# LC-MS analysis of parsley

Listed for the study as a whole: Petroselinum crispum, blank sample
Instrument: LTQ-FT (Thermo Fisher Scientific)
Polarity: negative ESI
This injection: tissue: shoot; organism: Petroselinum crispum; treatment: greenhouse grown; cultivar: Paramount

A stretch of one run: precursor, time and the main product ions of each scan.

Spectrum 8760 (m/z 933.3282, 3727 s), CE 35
mass_to_charge <- c(295.267, 299.043, 339.404, 355.080, 388.863, 397.327, 415.146, 427.107, 433.185, 441.179, 499.277, 501.063, 633.231, 663.136, 757.160, 799.136, 813.465, 866.863, 889.238, 890.971, 904.452, 915.487)
rel <- c(7, 6, 5, 3, 7, 9, 48, 5, 19, 4, 33, 2, 3, 4, 12, 100, 2, 6, 78, 7, 3, 7)

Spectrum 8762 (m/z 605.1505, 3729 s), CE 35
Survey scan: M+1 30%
mass_to_charge <- c(269.108, 270.096, 271.197, 311.177, 311.952, 432.262, 443.350, 444.284, 455.210, 456.097, 473.261, 474.232, 515.100, 519.508, 546.143, 563.442, 564.269, 569.730, 575.266, 597.857)
rel <- c(80, 86, 2, 5, 5, 1, 3, 6, 2, 2, 14, 36, 1, 2, 55, 13, 100, 2, 2, 1)

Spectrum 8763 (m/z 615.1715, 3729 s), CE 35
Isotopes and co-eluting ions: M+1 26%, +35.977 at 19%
mass_to_charge <- c(280.143, 307.238, 325.276, 349.203, 389.139, 425.211, 427.139, 451.090, 469.246, 471.203, 473.110, 509.211, 513.263, 525.373, 553.046, 555.409, 570.049, 571.243, 578.588, 583.459, 595.134, 597.324)
rel <- c(3, 18, 6, 4, 3, 11, 52, 28, 100, 83, 3, 14, 23, 3, 25, 3, 3, 26, 5, 4, 3, 17)

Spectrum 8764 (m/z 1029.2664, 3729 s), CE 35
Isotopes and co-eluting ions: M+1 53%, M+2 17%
mass_to_charge <- c(291.169, 292.293, 496.074, 610.074, 659.022, 660.069, 700.197, 708.492, 711.572, 723.547, 775.294, 821.549, 822.194, 832.269, 931.906, 942.594, 944.075, 959.948, 986.085, 999.000, 1010.073, 1013.380)
rel <- c(4, 3, 2, 2, 2, 5, 2, 2, 3, 2, 4, 2, 3, 2, 5, 2, 5, 2, 100, 2, 5, 6)

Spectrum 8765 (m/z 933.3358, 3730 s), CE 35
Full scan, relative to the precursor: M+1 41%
mass_to_charge <- c(295.167, 299.221, 334.161, 337.277, 355.226, 372.954, 415.248, 433.362, 485.110, 499.263, 569.135, 587.027, 606.302, 623.105, 739.241, 757.332, 799.270, 810.383, 846.562, 889.246, 892.842, 915.307)
rel <- c(5, 5, 4, 4, 4, 3, 31, 10, 6, 29, 5, 4, 3, 4, 12, 9, 100, 3, 4, 85, 3, 4)

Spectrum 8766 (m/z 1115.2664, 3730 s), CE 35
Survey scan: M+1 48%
mass_to_charge <- c(367.108, 514.478, 658.927, 762.346, 794.975, 884.803, 901.125, 936.313, 937.502, 948.351, 968.240, 969.634, 996.513, 997.563, 1027.565, 1028.401, 1029.735, 1040.386, 1055.355, 1056.281, 1071.711, 1098.509)
rel <- c(6, 4, 7, 6, 5, 3, 4, 8, 8, 4, 19, 18, 46, 17, 5, 100, 35, 8, 12, 15, 46, 7)

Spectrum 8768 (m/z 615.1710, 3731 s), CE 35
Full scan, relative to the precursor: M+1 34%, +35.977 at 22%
mass_to_charge <- c(307.145, 325.304, 349.240, 367.100, 389.182, 425.164, 427.203, 451.261, 453.086, 469.219, 471.180, 509.227, 511.237, 513.064, 527.427, 543.218, 553.146, 555.215, 570.252, 571.358, 593.204, 597.321)
rel <- c(14, 9, 9, 3, 4, 10, 41, 18, 4, 62, 100, 13, 4, 24, 3, 6, 19, 4, 7, 19, 4, 9)

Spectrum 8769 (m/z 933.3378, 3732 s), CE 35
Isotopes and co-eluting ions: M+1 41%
mass_to_charge <- c(315.115, 331.006, 357.248, 415.273, 417.291, 432.790, 445.320, 499.260, 623.161, 625.018, 633.118, 673.200, 757.269, 792.565, 799.153, 801.979, 809.376, 813.451, 846.422, 887.376, 889.360, 915.364)
rel <- c(4, 3, 2, 19, 2, 4, 4, 9, 7, 2, 3, 3, 13, 4, 55, 2, 3, 5, 5, 2, 100, 10)

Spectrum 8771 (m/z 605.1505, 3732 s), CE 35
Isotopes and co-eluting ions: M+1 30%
mass_to_charge <- c(269.065, 270.065, 311.208, 312.243, 336.239, 443.255, 444.208, 456.307, 473.350, 474.292, 545.446, 546.155, 553.383, 561.346, 563.172, 564.180, 565.193, 583.792, 587.145)
rel <- c(91, 84, 3, 3, 1, 4, 5, 6, 15, 36, 6, 50, 1, 1, 12, 100, 1, 2, 1)

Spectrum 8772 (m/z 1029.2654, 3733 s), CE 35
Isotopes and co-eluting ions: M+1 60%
mass_to_charge <- c(290.957, 606.298, 781.520, 806.176, 821.435, 822.120, 830.156, 866.419, 880.597, 900.089, 927.417, 942.977, 944.362, 953.927, 961.616, 963.019, 977.958, 980.650, 985.894, 986.510, 998.024, 1012.683)
rel <- c(11, 4, 3, 3, 8, 6, 5, 3, 6, 8, 3, 3, 6, 7, 3, 3, 4, 7, 100, 30, 23, 10)

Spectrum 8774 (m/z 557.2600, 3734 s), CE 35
mass_to_charge <- c(349.219, 471.194, 497.204, 513.178, 535.064, 539.477)
rel <- c(2, 3, 2, 100, 4, 2)

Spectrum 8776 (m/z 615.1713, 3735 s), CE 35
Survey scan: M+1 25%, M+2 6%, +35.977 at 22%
mass_to_charge <- c(305.266, 307.118, 325.177, 349.124, 367.149, 425.156, 427.287, 451.164, 469.279, 471.133, 473.207, 509.242, 513.170, 525.189, 553.124, 555.490, 569.379, 571.196, 585.061, 587.469, 596.769, 597.448)
rel <- c(5, 18, 8, 9, 4, 13, 40, 14, 100, 92, 6, 11, 22, 5, 21, 6, 4, 15, 3, 4, 9, 19)

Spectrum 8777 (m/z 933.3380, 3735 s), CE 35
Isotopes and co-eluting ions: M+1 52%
mass_to_charge <- c(295.126, 297.207, 313.347, 365.190, 415.353, 499.197, 513.578, 524.216, 542.265, 633.653, 757.242, 799.231, 826.497, 846.515, 867.708, 871.626, 887.097, 889.191, 891.144, 901.561, 909.427, 915.554)
rel <- c(5, 4, 5, 4, 5, 30, 3, 10, 15, 6, 15, 64, 3, 32, 3, 8, 6, 100, 3, 4, 8, 18)

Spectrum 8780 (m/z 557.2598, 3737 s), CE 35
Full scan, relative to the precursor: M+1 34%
mass_to_charge <- c(174.985, 349.175, 439.267, 469.129, 471.225, 497.221, 511.423, 513.109, 535.025, 539.161)
rel <- c(1, 2, 1, 1, 3, 4, 1, 100, 2, 4)

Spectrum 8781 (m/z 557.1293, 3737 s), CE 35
mass_to_charge <- c(349.263, 469.243, 471.280, 497.107, 511.275, 513.125, 535.244, 539.201)
rel <- c(2, 1, 3, 3, 2, 100, 2, 4)

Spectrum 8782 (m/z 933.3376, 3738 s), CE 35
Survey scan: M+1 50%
mass_to_charge <- c(295.173, 313.339, 415.761, 499.186, 502.312, 524.448, 542.327, 568.366, 587.992, 606.223, 673.389, 732.007, 757.281, 799.305, 802.341, 811.659, 835.618, 846.452, 872.748, 889.256, 889.913, 915.249)
rel <- c(4, 3, 3, 6, 4, 3, 8, 4, 3, 3, 3, 5, 6, 48, 11, 3, 3, 45, 3, 100, 4, 10)

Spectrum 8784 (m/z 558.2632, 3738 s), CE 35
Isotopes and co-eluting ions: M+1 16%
mass_to_charge <- c(163.193, 173.142, 174.870, 214.982, 335.201, 349.185, 439.350, 440.414, 450.473, 470.044, 471.906, 477.352, 495.191, 497.263, 498.337, 512.262, 514.299, 527.379, 535.277, 536.193, 539.321, 540.388)
rel <- c(2, 3, 7, 2, 2, 1, 5, 2, 1, 2, 3, 2, 6, 12, 5, 1, 100, 2, 2, 2, 18, 7)

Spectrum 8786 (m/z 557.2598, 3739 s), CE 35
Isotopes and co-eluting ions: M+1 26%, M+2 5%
mass_to_charge <- c(163.041, 175.033, 349.156, 439.255, 471.200, 497.137, 513.125, 535.066, 539.333)
rel <- c(1, 1, 2, 2, 3, 4, 100, 1, 3)

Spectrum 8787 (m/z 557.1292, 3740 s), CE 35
mass_to_charge <- c(174.929, 349.158, 439.275, 471.173, 472.214, 497.264, 513.078, 539.312)
rel <- c(1, 2, 2, 4, 1, 3, 100, 6)

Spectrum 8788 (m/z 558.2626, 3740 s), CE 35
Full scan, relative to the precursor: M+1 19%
mass_to_charge <- c(173.102, 174.945, 383.320, 426.230, 439.347, 451.732, 455.304, 456.079, 469.275, 477.202, 497.340, 498.243, 504.575, 511.841, 513.104, 514.161, 521.259, 525.075, 535.403, 539.291, 540.441, 544.429)
rel <- c(4, 8, 1, 2, 3, 1, 2, 1, 2, 2, 16, 5, 2, 1, 24, 100, 2, 3, 7, 18, 12, 1)

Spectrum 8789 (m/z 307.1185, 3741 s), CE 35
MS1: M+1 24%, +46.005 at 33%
mass_to_charge <- c(98.978, 145.013, 163.024, 173.009, 177.172, 186.985, 188.970, 191.137, 201.191, 207.135, 215.153, 217.103, 219.263, 227.096, 233.122, 245.133, 247.146, 255.002, 261.067, 263.149, 276.920, 289.079)
rel <- c(6, 7, 23, 3, 3, 3, 4, 17, 7, 5, 2, 100, 4, 10, 20, 27, 8, 6, 5, 10, 11, 75)

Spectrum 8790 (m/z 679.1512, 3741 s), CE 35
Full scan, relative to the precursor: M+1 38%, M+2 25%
mass_to_charge <- c(361.326, 412.050, 447.882, 509.112, 522.306, 548.305, 593.518, 599.482, 602.245, 603.328, 616.436, 617.268, 619.309, 629.050, 633.293, 635.085, 641.279, 646.042, 656.677, 659.589, 660.536, 661.341)
rel <- c(3, 1, 3, 3, 1, 2, 1, 2, 1, 1, 1, 2, 4, 2, 2, 100, 1, 3, 2, 3, 2, 7)

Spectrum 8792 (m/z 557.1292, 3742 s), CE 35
mass_to_charge <- c(175.085, 349.290, 439.395, 469.319, 471.257, 497.338, 513.108, 521.211, 534.935, 538.196, 539.251)
rel <- c(2, 3, 2, 1, 1, 5, 100, 1, 2, 1, 6)

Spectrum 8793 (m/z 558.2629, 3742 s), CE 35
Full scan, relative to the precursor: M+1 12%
mass_to_charge <- c(172.997, 175.047, 176.010, 316.295, 350.150, 368.256, 439.224, 470.165, 472.355, 477.253, 496.721, 497.436, 498.250, 498.998, 513.246, 514.190, 521.182, 535.545, 539.328, 540.269)
rel <- c(2, 4, 2, 1, 1, 2, 3, 1, 2, 3, 2, 8, 3, 2, 19, 100, 3, 4, 15, 10)

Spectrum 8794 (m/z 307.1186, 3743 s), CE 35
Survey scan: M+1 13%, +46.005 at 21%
mass_to_charge <- c(145.057, 163.092, 167.213, 182.819, 189.177, 191.131, 201.187, 205.201, 207.089, 210.814, 215.110, 217.186, 227.198, 233.080, 245.134, 247.164, 255.144, 263.132, 273.246, 277.201, 288.178, 289.216)
rel <- c(9, 19, 2, 3, 5, 29, 14, 2, 3, 2, 9, 100, 4, 33, 41, 8, 4, 14, 3, 22, 6, 63)

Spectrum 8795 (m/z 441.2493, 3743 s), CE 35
mass_to_charge <- c(150.968, 176.942, 237.195, 263.296, 285.285, 293.966, 307.261, 337.114, 339.411, 363.382, 367.162, 372.712, 379.030, 381.029, 394.438, 395.212, 397.384, 404.989, 407.434, 412.111, 423.083, 424.727)
rel <- c(17, 14, 18, 20, 19, 23, 18, 16, 43, 37, 62, 17, 19, 90, 23, 93, 81, 16, 24, 20, 100, 17)

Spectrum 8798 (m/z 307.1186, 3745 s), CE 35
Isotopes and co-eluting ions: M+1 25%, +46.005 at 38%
mass_to_charge <- c(99.057, 144.985, 163.044, 175.037, 187.056, 188.945, 191.099, 201.079, 206.989, 217.110, 227.165, 233.064, 235.033, 245.172, 247.167, 255.039, 263.021, 267.933, 273.202, 277.153, 288.108, 289.133)
rel <- c(6, 12, 28, 3, 5, 11, 30, 11, 7, 100, 11, 36, 3, 44, 6, 5, 10, 3, 5, 10, 5, 70)

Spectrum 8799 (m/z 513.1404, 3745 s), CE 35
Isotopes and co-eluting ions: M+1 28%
mass_to_charge <- c(145.033, 161.111, 163.033, 247.003, 290.003, 291.216, 300.130, 307.037, 321.834, 325.192, 349.123, 367.145, 409.378, 425.387, 429.226, 439.339, 451.719, 453.354, 467.230, 469.284, 493.081, 495.234)
rel <- c(2, 2, 54, 2, 2, 4, 2, 2, 2, 4, 100, 12, 2, 2, 2, 3, 2, 4, 2, 51, 5, 7)

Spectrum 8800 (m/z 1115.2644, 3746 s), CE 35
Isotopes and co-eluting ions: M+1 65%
mass_to_charge <- c(367.276, 403.305, 658.415, 659.231, 703.151, 751.309, 810.042, 841.212, 863.273, 868.355, 968.407, 984.959, 986.273, 1027.041, 1029.312, 1052.840, 1055.155, 1070.625, 1071.258, 1080.553, 1082.175, 1082.861)
rel <- c(2, 2, 4, 9, 4, 5, 3, 6, 2, 2, 2, 5, 3, 100, 5, 3, 4, 14, 43, 5, 5, 3)

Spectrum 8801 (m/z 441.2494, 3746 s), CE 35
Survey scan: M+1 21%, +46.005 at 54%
mass_to_charge <- c(141.054, 211.180, 219.034, 220.069, 237.162, 277.127, 319.025, 356.943, 361.381, 364.445, 371.440, 377.173, 381.325, 383.148, 395.118, 396.695, 397.325, 403.066, 405.257, 411.194, 419.721, 423.108)
rel <- c(24, 17, 26, 13, 20, 12, 9, 20, 24, 14, 9, 23, 35, 35, 74, 38, 29, 12, 13, 14, 66, 100)

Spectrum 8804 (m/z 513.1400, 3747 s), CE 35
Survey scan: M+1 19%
mass_to_charge <- c(163.011, 185.075, 186.870, 288.864, 325.086, 337.247, 338.348, 349.201, 359.334, 367.161, 409.233, 425.348, 448.851, 466.449, 467.212, 469.260, 470.391, 491.202, 491.864, 492.920, 494.320, 495.155)
rel <- c(48, 2, 4, 2, 2, 3, 2, 100, 1, 3, 2, 2, 1, 2, 4, 44, 2, 2, 2, 3, 3, 2)

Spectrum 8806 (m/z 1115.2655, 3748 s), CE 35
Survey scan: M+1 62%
mass_to_charge <- c(367.164, 579.165, 659.093, 703.031, 704.246, 772.264, 808.670, 821.302, 935.117, 965.535, 967.750, 969.420, 984.961, 996.697, 1027.240, 1029.071, 1070.786, 1071.399, 1079.084, 1087.156, 1092.165, 1097.251)
rel <- c(6, 5, 3, 22, 6, 2, 4, 3, 6, 5, 9, 4, 3, 7, 100, 7, 24, 45, 5, 2, 4, 5)

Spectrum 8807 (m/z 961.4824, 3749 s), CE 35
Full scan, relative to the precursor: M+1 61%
mass_to_charge <- c(300.197, 316.111, 334.275, 359.399, 360.378, 545.529, 552.436, 563.247, 570.279, 596.168, 614.313, 683.498, 701.504, 799.626, 807.624, 823.732, 830.449, 856.399, 874.456, 900.401, 917.410, 943.388)
rel <- c(6, 17, 42, 3, 2, 2, 9, 2, 21, 3, 2, 4, 4, 2, 2, 2, 4, 6, 100, 6, 23, 25)

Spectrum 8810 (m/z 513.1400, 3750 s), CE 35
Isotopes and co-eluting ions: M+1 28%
mass_to_charge <- c(145.117, 163.033, 186.972, 210.052, 291.199, 291.977, 325.300, 335.148, 349.185, 367.144, 425.245, 440.302, 453.452, 467.120, 469.315, 477.440, 480.401, 491.060, 493.003, 495.273, 498.881)
rel <- c(2, 30, 5, 1, 2, 1, 3, 1, 100, 10, 2, 2, 3, 6, 41, 2, 2, 1, 1, 6, 2)

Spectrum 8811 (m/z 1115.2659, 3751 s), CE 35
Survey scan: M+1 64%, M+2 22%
mass_to_charge <- c(659.266, 772.538, 839.110, 840.358, 841.535, 845.731, 905.049, 908.373, 985.503, 986.131, 1017.112, 1027.017, 1027.652, 1028.807, 1055.630, 1070.799, 1071.527, 1082.426, 1083.533, 1085.300, 1096.228, 1097.119)
rel <- c(9, 4, 5, 10, 4, 4, 6, 3, 4, 3, 7, 76, 14, 31, 4, 100, 10, 7, 4, 5, 18, 14)

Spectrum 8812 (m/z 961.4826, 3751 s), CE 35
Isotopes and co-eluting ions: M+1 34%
mass_to_charge <- c(300.304, 316.197, 334.303, 464.983, 552.305, 563.232, 570.223, 596.264, 605.388, 657.435, 683.479, 748.233, 799.647, 830.324, 856.461, 874.478, 881.712, 900.499, 917.445, 919.083, 929.179, 943.510)
rel <- c(4, 14, 52, 4, 18, 6, 26, 7, 5, 5, 8, 4, 5, 5, 11, 100, 4, 7, 25, 6, 4, 24)

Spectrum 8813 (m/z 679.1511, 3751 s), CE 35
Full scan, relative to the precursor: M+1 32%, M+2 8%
mass_to_charge <- c(431.307, 457.152, 503.440, 544.438, 567.106, 599.588, 619.168, 632.985, 634.323, 635.252, 636.374, 642.277, 647.317, 660.288, 661.021)
rel <- c(1, 1, 2, 2, 1, 1, 3, 1, 5, 100, 1, 1, 3, 2, 8)

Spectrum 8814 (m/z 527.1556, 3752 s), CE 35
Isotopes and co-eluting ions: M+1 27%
mass_to_charge <- c(163.012, 176.985, 187.109, 197.182, 268.195, 309.337, 325.344, 349.144, 381.337, 427.260, 439.093, 451.308, 455.341, 467.067, 467.699, 483.034, 491.142, 495.122, 507.066, 508.461, 509.274, 510.000)
rel <- c(7, 7, 2, 3, 6, 3, 6, 100, 3, 5, 4, 5, 5, 3, 2, 8, 2, 49, 3, 5, 6, 2)

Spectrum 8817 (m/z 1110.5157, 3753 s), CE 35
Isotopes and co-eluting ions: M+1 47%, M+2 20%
mass_to_charge <- c(325.249, 561.279, 793.620, 819.360, 837.334, 878.442, 936.969, 948.640, 963.459, 981.343, 1017.142, 1048.456, 1066.429, 1074.421, 1092.338, 1093.227)
rel <- c(1, 1, 2, 5, 100, 1, 1, 1, 4, 55, 4, 5, 7, 5, 88, 2)

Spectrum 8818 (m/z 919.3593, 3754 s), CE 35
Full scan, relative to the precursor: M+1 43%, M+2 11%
mass_to_charge <- c(298.967, 342.982, 399.208, 442.069, 563.032, 568.551, 580.213, 587.400, 603.166, 617.233, 645.191, 683.202, 687.273, 742.927, 757.447, 759.153, 847.327, 853.338, 857.639, 875.316)
rel <- c(24, 6, 8, 6, 89, 32, 7, 17, 13, 11, 14, 14, 25, 64, 6, 27, 7, 29, 19, 100)

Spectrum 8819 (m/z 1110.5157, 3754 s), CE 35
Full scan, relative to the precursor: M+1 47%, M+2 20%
mass_to_charge <- c(353.160, 545.194, 819.730, 820.466, 837.398, 838.384, 839.101, 925.448, 938.516, 949.150, 963.694, 964.391, 981.368, 982.448, 1017.286, 1018.406, 1031.430, 1049.257, 1067.446, 1075.390, 1092.274, 1093.333)
rel <- c(1, 2, 3, 8, 33, 99, 1, 7, 2, 1, 1, 3, 10, 39, 3, 5, 2, 3, 7, 8, 11, 100)

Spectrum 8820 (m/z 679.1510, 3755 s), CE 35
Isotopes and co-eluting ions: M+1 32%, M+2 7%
mass_to_charge <- c(503.454, 533.262, 559.387, 563.271, 577.395, 632.861, 635.129, 647.359, 648.302, 649.392, 651.850, 656.511, 661.177, 664.270)
rel <- c(1, 2, 1, 1, 1, 6, 100, 1, 1, 2, 1, 1, 4, 1)

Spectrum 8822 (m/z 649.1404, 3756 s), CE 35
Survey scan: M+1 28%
mass_to_charge <- c(491.137, 545.063, 587.361, 588.325, 589.170, 603.273, 605.203, 606.255, 617.379, 630.368, 631.310)
rel <- c(1, 1, 1, 1, 1, 1, 100, 1, 3, 2, 2)

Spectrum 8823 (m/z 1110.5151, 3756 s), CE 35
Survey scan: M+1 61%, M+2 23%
mass_to_charge <- c(325.365, 543.317, 793.269, 819.352, 837.324, 924.265, 937.403, 948.391, 963.494, 981.318, 1017.448, 1030.476, 1048.377, 1066.407, 1074.442, 1091.744, 1092.360, 1093.327)
rel <- c(2, 2, 1, 5, 100, 4, 3, 2, 4, 45, 3, 1, 3, 5, 6, 3, 73, 1)

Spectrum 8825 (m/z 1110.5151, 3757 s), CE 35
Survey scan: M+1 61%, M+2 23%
mass_to_charge <- c(543.322, 544.294, 794.250, 819.517, 820.444, 837.305, 838.485, 925.412, 938.290, 964.433, 981.503, 982.457, 1017.584, 1018.424, 1048.341, 1049.430, 1066.800, 1067.584, 1075.367, 1092.546, 1093.424, 1094.639)
rel <- c(3, 1, 2, 2, 4, 35, 100, 3, 3, 4, 14, 41, 2, 3, 1, 2, 4, 4, 7, 16, 81, 1)

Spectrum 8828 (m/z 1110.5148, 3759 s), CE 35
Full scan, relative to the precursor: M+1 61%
mass_to_charge <- c(325.356, 543.328, 561.498, 605.316, 793.387, 819.405, 837.306, 924.344, 930.370, 937.456, 948.353, 963.501, 981.427, 1017.258, 1030.338, 1048.388, 1066.347, 1074.427, 1092.340, 1093.161)
rel <- c(1, 1, 1, 1, 2, 6, 100, 3, 1, 2, 2, 2, 42, 7, 1, 3, 4, 5, 66, 2)

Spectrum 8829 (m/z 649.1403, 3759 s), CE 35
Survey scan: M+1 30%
mass_to_charge <- c(313.193, 587.347, 588.035, 589.309, 602.370, 603.278, 605.221, 606.892, 617.381, 630.227, 631.170, 633.736)
rel <- c(1, 2, 2, 2, 1, 2, 100, 3, 2, 3, 3, 1)

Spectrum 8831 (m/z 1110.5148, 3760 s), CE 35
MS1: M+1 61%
mass_to_charge <- c(325.392, 819.326, 820.333, 837.317, 838.441, 924.744, 925.602, 937.277, 963.226, 964.453, 981.353, 982.457, 1017.427, 1018.387, 1049.366, 1066.490, 1067.573, 1074.524, 1075.349, 1092.548, 1093.438, 1094.567)
rel <- c(1, 5, 5, 52, 100, 2, 1, 1, 2, 2, 22, 40, 4, 4, 4, 3, 4, 1, 6, 58, 65, 1)

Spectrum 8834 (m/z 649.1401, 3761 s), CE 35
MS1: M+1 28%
mass_to_charge <- c(431.275, 584.480, 588.354, 603.397, 605.191, 617.433, 630.238, 631.366)
rel <- c(1, 2, 2, 2, 100, 3, 1, 1)

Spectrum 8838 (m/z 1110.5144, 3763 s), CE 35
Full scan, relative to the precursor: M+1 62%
mass_to_charge <- c(562.620, 713.149, 795.050, 819.990, 821.238, 837.428, 838.467, 839.479, 926.524, 965.424, 981.495, 982.665, 983.421, 1019.249, 1036.707, 1050.297, 1068.508, 1070.396, 1076.425, 1092.593, 1094.336, 1095.374)
rel <- c(2, 2, 1, 3, 5, 20, 50, 95, 3, 2, 3, 11, 51, 6, 1, 4, 8, 2, 9, 5, 100, 4)

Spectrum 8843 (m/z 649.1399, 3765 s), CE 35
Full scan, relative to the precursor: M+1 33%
mass_to_charge <- c(227.091, 284.320, 299.136, 300.053, 355.266, 416.844, 488.326, 538.305, 544.310, 576.361, 587.532, 588.202, 589.489, 604.002, 605.423, 606.270, 612.190, 617.339, 618.414, 628.090, 631.976, 636.116)
rel <- c(2, 1, 1, 6, 2, 2, 2, 2, 3, 1, 3, 5, 1, 12, 32, 100, 3, 6, 6, 8, 8, 2)

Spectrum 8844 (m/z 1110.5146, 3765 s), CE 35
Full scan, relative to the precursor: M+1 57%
mass_to_charge <- c(545.586, 563.390, 795.457, 820.395, 821.432, 837.382, 838.407, 839.372, 926.392, 938.794, 964.549, 965.458, 981.993, 982.809, 983.531, 1018.240, 1019.475, 1032.448, 1068.270, 1076.122, 1092.322, 1094.334)
rel <- c(1, 2, 1, 2, 3, 7, 26, 81, 3, 2, 2, 2, 1, 4, 38, 2, 2, 2, 11, 2, 4, 100)

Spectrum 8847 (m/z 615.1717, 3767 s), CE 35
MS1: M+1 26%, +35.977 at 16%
mass_to_charge <- c(235.281, 269.088, 271.245, 307.177, 325.150, 349.224, 389.210, 425.244, 427.266, 451.156, 469.226, 471.208, 508.474, 509.231, 513.243, 534.963, 553.179, 569.221, 570.311, 571.295, 593.364, 597.155)
rel <- c(4, 3, 5, 11, 4, 6, 5, 9, 43, 26, 82, 100, 4, 17, 33, 4, 29, 6, 6, 22, 5, 15)

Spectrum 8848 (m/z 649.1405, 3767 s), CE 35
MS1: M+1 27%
mass_to_charge <- c(268.928, 277.083, 360.356, 373.089, 487.355, 488.137, 492.511, 514.283, 548.148, 553.470, 570.499, 578.273, 589.791, 603.785, 605.170, 606.268, 617.349, 618.384, 628.095, 629.868, 631.382, 632.488)
rel <- c(4, 2, 2, 2, 5, 3, 2, 3, 2, 6, 3, 2, 5, 2, 30, 100, 19, 6, 7, 2, 8, 4)

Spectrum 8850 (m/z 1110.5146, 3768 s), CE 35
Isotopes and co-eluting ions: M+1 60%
mass_to_charge <- c(362.059, 546.313, 795.429, 820.777, 821.561, 837.826, 838.484, 839.434, 846.283, 882.106, 908.571, 926.235, 932.333, 939.596, 982.238, 983.410, 1019.139, 1027.315, 1050.597, 1068.422, 1076.226, 1094.428)
rel <- c(2, 2, 5, 2, 3, 9, 34, 79, 2, 3, 2, 5, 2, 4, 8, 52, 8, 2, 2, 4, 3, 100)

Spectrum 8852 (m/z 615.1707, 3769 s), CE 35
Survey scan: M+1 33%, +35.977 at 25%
mass_to_charge <- c(307.158, 325.179, 349.236, 366.969, 389.234, 425.264, 427.188, 449.199, 451.103, 469.270, 471.181, 473.314, 509.304, 513.230, 548.402, 553.174, 569.333, 570.492, 571.301, 585.025, 597.191, 597.875)
rel <- c(11, 10, 9, 2, 6, 11, 51, 4, 14, 100, 87, 8, 16, 29, 3, 25, 7, 4, 6, 3, 10, 3)

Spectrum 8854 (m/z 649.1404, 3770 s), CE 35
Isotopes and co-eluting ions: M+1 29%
mass_to_charge <- c(269.301, 334.102, 381.215, 391.319, 425.366, 469.307, 474.276, 518.591, 561.020, 587.131, 590.230, 592.317, 604.194, 605.571, 606.360, 607.251, 613.510, 617.396, 618.134, 619.040, 628.103, 632.284)
rel <- c(2, 3, 2, 2, 5, 4, 2, 4, 3, 2, 5, 2, 6, 45, 100, 8, 4, 30, 8, 7, 8, 6)

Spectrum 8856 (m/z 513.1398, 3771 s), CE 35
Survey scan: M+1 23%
mass_to_charge <- c(163.006, 164.113, 184.980, 187.179, 188.142, 268.078, 306.159, 326.226, 349.076, 350.179, 368.266, 410.327, 424.433, 454.147, 470.238, 471.170, 475.977, 480.567, 487.443, 492.166, 495.684, 496.320)
rel <- c(41, 21, 3, 3, 2, 3, 6, 2, 52, 100, 5, 4, 2, 7, 68, 3, 2, 3, 5, 5, 14, 5)

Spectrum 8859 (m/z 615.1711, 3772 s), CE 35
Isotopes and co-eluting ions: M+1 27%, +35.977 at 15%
mass_to_charge <- c(269.026, 307.130, 325.158, 348.965, 359.285, 425.182, 427.252, 449.291, 451.154, 469.211, 471.152, 472.129, 473.076, 509.307, 512.599, 513.222, 535.899, 553.231, 564.504, 571.414, 579.229, 597.287)
rel <- c(3, 18, 9, 7, 3, 15, 41, 4, 17, 100, 72, 3, 2, 18, 3, 25, 3, 17, 3, 19, 3, 15)

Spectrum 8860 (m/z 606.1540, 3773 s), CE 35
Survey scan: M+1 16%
mass_to_charge <- c(227.035, 269.079, 270.166, 271.099, 311.189, 312.091, 402.333, 404.262, 443.123, 444.048, 455.088, 456.287, 473.232, 474.176, 486.213, 545.116, 546.272, 562.023, 563.107, 564.170, 578.034, 584.289)
rel <- c(2, 81, 77, 1, 4, 5, 2, 2, 2, 2, 2, 2, 12, 37, 1, 2, 51, 3, 12, 100, 1, 2)

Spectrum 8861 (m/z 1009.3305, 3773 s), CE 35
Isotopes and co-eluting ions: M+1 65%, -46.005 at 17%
mass_to_charge <- c(444.941, 479.201, 545.096, 546.099, 570.068, 588.103, 593.343, 597.521, 681.503, 814.875, 861.893, 863.302, 865.306, 880.876, 890.224, 928.998, 943.429, 962.214, 965.082, 967.768, 969.139, 991.262)
rel <- c(29, 23, 44, 33, 29, 8, 22, 13, 8, 23, 8, 100, 33, 20, 7, 12, 11, 31, 47, 8, 14, 19)

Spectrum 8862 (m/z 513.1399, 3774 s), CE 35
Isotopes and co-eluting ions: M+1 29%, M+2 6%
mass_to_charge <- c(162.960, 164.078, 175.066, 293.083, 310.010, 325.204, 341.194, 349.221, 350.245, 363.304, 368.296, 419.001, 428.471, 438.423, 454.275, 468.318, 469.425, 470.203, 477.903, 492.000, 496.066, 499.224)
rel <- c(37, 18, 2, 2, 2, 2, 3, 44, 100, 2, 2, 2, 3, 2, 2, 2, 4, 37, 3, 7, 13, 2)

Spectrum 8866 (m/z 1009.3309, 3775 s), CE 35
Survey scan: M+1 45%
mass_to_charge <- c(431.202, 545.101, 575.646, 605.609, 633.228, 718.902, 721.762, 735.396, 759.295, 783.973, 828.975, 875.202, 911.851, 929.229, 965.559, 975.641)
rel <- c(40, 52, 88, 32, 35, 100, 61, 26, 75, 58, 58, 40, 52, 79, 90, 100)
